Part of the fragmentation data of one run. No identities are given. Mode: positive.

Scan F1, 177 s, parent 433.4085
mass_to_charge: 166.087; h: 5
mass_to_charge: 181.097; h: 3
mass_to_charge: 206.091; h: 2
mass_to_charge: 209.092; h: 20
mass_to_charge: 210.095; h: 3
mass_to_charge: 223.118; h: 3
mass_to_charge: 226.118; h: 4
mass_to_charge: 227.103; h: 4
mass_to_charge: 240.145; h: 9
mass_to_charge: 251.113; h: 17
mass_to_charge: 263.138; h: 4
mass_to_charge: 268.140; h: 19
mass_to_charge: 269.124; h: 7
mass_to_charge: 269.142; h: 3
mass_to_charge: 286.151; h: 100
mass_to_charge: 287.154; h: 14
mass_to_charge: 288.154; h: 2
mass_to_charge: 291.135; h: 2
mass_to_charge: 305.161; h: 9
mass_to_charge: 306.162; h: 2
mass_to_charge: 374.171; h: 3
mass_to_charge: 399.166; h: 2
mass_to_charge: 416.191; h: 2

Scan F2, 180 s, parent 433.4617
mass_to_charge: 166.088; h: 4
mass_to_charge: 181.097; h: 4
mass_to_charge: 208.108; h: 2
mass_to_charge: 209.092; h: 16
mass_to_charge: 223.120; h: 3
mass_to_charge: 226.117; h: 5
mass_to_charge: 227.102; h: 4
mass_to_charge: 240.145; h: 9
mass_to_charge: 251.114; h: 16
mass_to_charge: 252.097; h: 4
mass_to_charge: 252.116; h: 3
mass_to_charge: 263.139; h: 4
mass_to_charge: 268.140; h: 19
mass_to_charge: 269.123; h: 5
mass_to_charge: 269.142; h: 4
mass_to_charge: 286.151; h: 100
mass_to_charge: 287.154; h: 13
mass_to_charge: 288.156; h: 2
mass_to_charge: 290.148; h: 3
mass_to_charge: 291.135; h: 2
mass_to_charge: 305.160; h: 11
mass_to_charge: 328.165; h: 3
mass_to_charge: 373.188; h: 2
mass_to_charge: 374.168; h: 3
mass_to_charge: 399.164; h: 2
mass_to_charge: 416.190; h: 3

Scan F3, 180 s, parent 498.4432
mass_to_charge: 158.093; h: 8
mass_to_charge: 175.119; h: 40
mass_to_charge: 197.128; h: 32
mass_to_charge: 214.154; h: 5
mass_to_charge: 225.123; h: 9
mass_to_charge: 239.149; h: 7
mass_to_charge: 255.145; h: 12
mass_to_charge: 256.147; h: 5
mass_to_charge: 257.160; h: 100
mass_to_charge: 258.163; h: 12
mass_to_charge: 271.176; h: 6
mass_to_charge: 274.188; h: 9
mass_to_charge: 296.196; h: 7
mass_to_charge: 324.192; h: 13
mass_to_charge: 370.244; h: 5
mass_to_charge: 433.219; h: 4
mass_to_charge: 456.281; h: 8
mass_to_charge: 480.296; h: 4
mass_to_charge: 481.277; h: 4
mass_to_charge: 496.286; h: 21

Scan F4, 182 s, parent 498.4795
mass_to_charge: 158.093; h: 4
mass_to_charge: 175.120; h: 34
mass_to_charge: 176.122; h: 7
mass_to_charge: 197.129; h: 29
mass_to_charge: 212.139; h: 5
mass_to_charge: 225.121; h: 14
mass_to_charge: 232.168; h: 4
mass_to_charge: 237.166; h: 4
mass_to_charge: 255.145; h: 10
mass_to_charge: 257.161; h: 100
mass_to_charge: 258.165; h: 12
mass_to_charge: 274.186; h: 18
mass_to_charge: 275.193; h: 5
mass_to_charge: 284.173; h: 5
mass_to_charge: 292.167; h: 5
mass_to_charge: 293.166; h: 5
mass_to_charge: 296.196; h: 12
mass_to_charge: 324.192; h: 14
mass_to_charge: 325.682; h: 6
mass_to_charge: 329.183; h: 6
mass_to_charge: 370.247; h: 6
mass_to_charge: 393.213; h: 4
mass_to_charge: 424.217; h: 5
mass_to_charge: 442.729; h: 4
mass_to_charge: 456.281; h: 19
mass_to_charge: 479.731; h: 6
mass_to_charge: 481.274; h: 6
mass_to_charge: 496.287; h: 32

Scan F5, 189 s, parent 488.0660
mass_to_charge: 197.129; h: 25
mass_to_charge: 212.137; h: 13
mass_to_charge: 229.155; h: 26
mass_to_charge: 237.134; h: 43
mass_to_charge: 244.129; h: 43
mass_to_charge: 254.162; h: 41
mass_to_charge: 268.166; h: 32
mass_to_charge: 269.168; h: 18
mass_to_charge: 303.183; h: 15
mass_to_charge: 339.241; h: 17
mass_to_charge: 366.220; h: 12
mass_to_charge: 366.717; h: 13
mass_to_charge: 367.208; h: 60
mass_to_charge: 367.711; h: 28
mass_to_charge: 375.721; h: 16
mass_to_charge: 411.233; h: 12
mass_to_charge: 423.751; h: 100
mass_to_charge: 424.251; h: 66
mass_to_charge: 424.754; h: 16
mass_to_charge: 458.253; h: 19
mass_to_charge: 462.291; h: 14
mass_to_charge: 465.270; h: 22
mass_to_charge: 465.771; h: 25
mass_to_charge: 466.271; h: 19
mass_to_charge: 478.279; h: 17
mass_to_charge: 479.269; h: 21
mass_to_charge: 479.768; h: 11
mass_to_charge: 480.263; h: 15

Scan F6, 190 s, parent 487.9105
mass_to_charge: 197.129; h: 28
mass_to_charge: 212.140; h: 16
mass_to_charge: 227.104; h: 19
mass_to_charge: 229.153; h: 18
mass_to_charge: 237.135; h: 29
mass_to_charge: 240.172; h: 17
mass_to_charge: 244.128; h: 64
mass_to_charge: 254.160; h: 33
mass_to_charge: 255.163; h: 15
mass_to_charge: 268.165; h: 32
mass_to_charge: 269.167; h: 13
mass_to_charge: 282.156; h: 14
mass_to_charge: 318.681; h: 17
mass_to_charge: 339.238; h: 17
mass_to_charge: 351.213; h: 13
mass_to_charge: 366.220; h: 35
mass_to_charge: 367.208; h: 60
mass_to_charge: 367.709; h: 31
mass_to_charge: 375.726; h: 13
mass_to_charge: 423.750; h: 100
mass_to_charge: 424.252; h: 55
mass_to_charge: 450.281; h: 13
mass_to_charge: 465.271; h: 41
mass_to_charge: 466.768; h: 13
mass_to_charge: 478.275; h: 16
mass_to_charge: 479.265; h: 43
mass_to_charge: 479.770; h: 21
mass_to_charge: 486.263; h: 20

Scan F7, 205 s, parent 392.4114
mass_to_charge: 182.081; h: 9
mass_to_charge: 183.149; h: 100
mass_to_charge: 184.152; h: 16
mass_to_charge: 211.144; h: 22
mass_to_charge: 249.159; h: 4
mass_to_charge: 295.165; h: 23
mass_to_charge: 296.171; h: 8
mass_to_charge: 304.176; h: 4
mass_to_charge: 304.678; h: 4
mass_to_charge: 357.185; h: 5
mass_to_charge: 369.882; h: 6

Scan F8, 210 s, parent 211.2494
mass_to_charge: 153.066; h: 20
mass_to_charge: 154.075; h: 56
mass_to_charge: 155.083; h: 15
mass_to_charge: 166.124; h: 15
mass_to_charge: 183.149; h: 100
mass_to_charge: 184.152; h: 14
mass_to_charge: 194.118; h: 31

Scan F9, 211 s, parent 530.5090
mass_to_charge: 175.121; h: 7
mass_to_charge: 201.124; h: 7
mass_to_charge: 211.144; h: 13
mass_to_charge: 212.140; h: 7
mass_to_charge: 213.124; h: 7
mass_to_charge: 230.148; h: 10
mass_to_charge: 231.113; h: 14
mass_to_charge: 237.133; h: 4
mass_to_charge: 242.186; h: 5
mass_to_charge: 245.132; h: 5
mass_to_charge: 255.145; h: 100
mass_to_charge: 256.149; h: 17
mass_to_charge: 257.150; h: 4
mass_to_charge: 259.110; h: 4
mass_to_charge: 263.140; h: 4
mass_to_charge: 267.106; h: 4
mass_to_charge: 268.139; h: 4
mass_to_charge: 270.142; h: 5
mass_to_charge: 272.172; h: 18
mass_to_charge: 378.249; h: 4
mass_to_charge: 383.206; h: 3
mass_to_charge: 397.253; h: 4
mass_to_charge: 402.212; h: 5
mass_to_charge: 422.745; h: 4
mass_to_charge: 427.248; h: 4
mass_to_charge: 488.247; h: 7
mass_to_charge: 512.266; h: 4

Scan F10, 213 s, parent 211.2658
mass_to_charge: 154.075; h: 41
mass_to_charge: 155.081; h: 7
mass_to_charge: 155.156; h: 13
mass_to_charge: 183.150; h: 100
mass_to_charge: 184.151; h: 11
mass_to_charge: 194.118; h: 10
mass_to_charge: 209.129; h: 7

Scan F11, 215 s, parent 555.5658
mass_to_charge: 185.166; h: 7
mass_to_charge: 197.127; h: 2
mass_to_charge: 211.144; h: 4
mass_to_charge: 213.160; h: 19
mass_to_charge: 214.163; h: 2
mass_to_charge: 227.104; h: 6
mass_to_charge: 244.129; h: 100
mass_to_charge: 245.132; h: 13
mass_to_charge: 270.144; h: 3
mass_to_charge: 312.226; h: 4
mass_to_charge: 329.182; h: 4
mass_to_charge: 343.197; h: 15
mass_to_charge: 344.203; h: 3
mass_to_charge: 433.243; h: 5

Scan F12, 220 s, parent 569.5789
mass_to_charge: 175.119; h: 6
mass_to_charge: 211.144; h: 28
mass_to_charge: 212.139; h: 8
mass_to_charge: 213.124; h: 5
mass_to_charge: 230.151; h: 6
mass_to_charge: 255.145; h: 100
mass_to_charge: 256.147; h: 16
mass_to_charge: 270.123; h: 16
mass_to_charge: 270.144; h: 8
mass_to_charge: 271.127; h: 9
mass_to_charge: 272.171; h: 11
mass_to_charge: 298.116; h: 6
mass_to_charge: 327.164; h: 7
mass_to_charge: 343.209; h: 5
mass_to_charge: 356.065; h: 8
mass_to_charge: 359.697; h: 10
mass_to_charge: 360.195; h: 10
mass_to_charge: 360.718; h: 6
mass_to_charge: 454.228; h: 6
mass_to_charge: 463.768; h: 6
mass_to_charge: 466.748; h: 5
mass_to_charge: 487.248; h: 5
mass_to_charge: 490.272; h: 6
mass_to_charge: 491.277; h: 5
mass_to_charge: 528.262; h: 5
mass_to_charge: 560.293; h: 5
mass_to_charge: 567.283; h: 5
mass_to_charge: 567.323; h: 6

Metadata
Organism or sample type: Sorangium cellulosum
Acquired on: maXis 4G
Strain: So ceGT47
Method: SPL-MS2
Extract: culture extract
Medium: H medium
Project: Sorangium cellulosum So ce38 and So ceGT47, various media, auto-MS2 and SPL-MS2
Tags: myxobacteria, Sorangium cellulosum, SPL-MS2
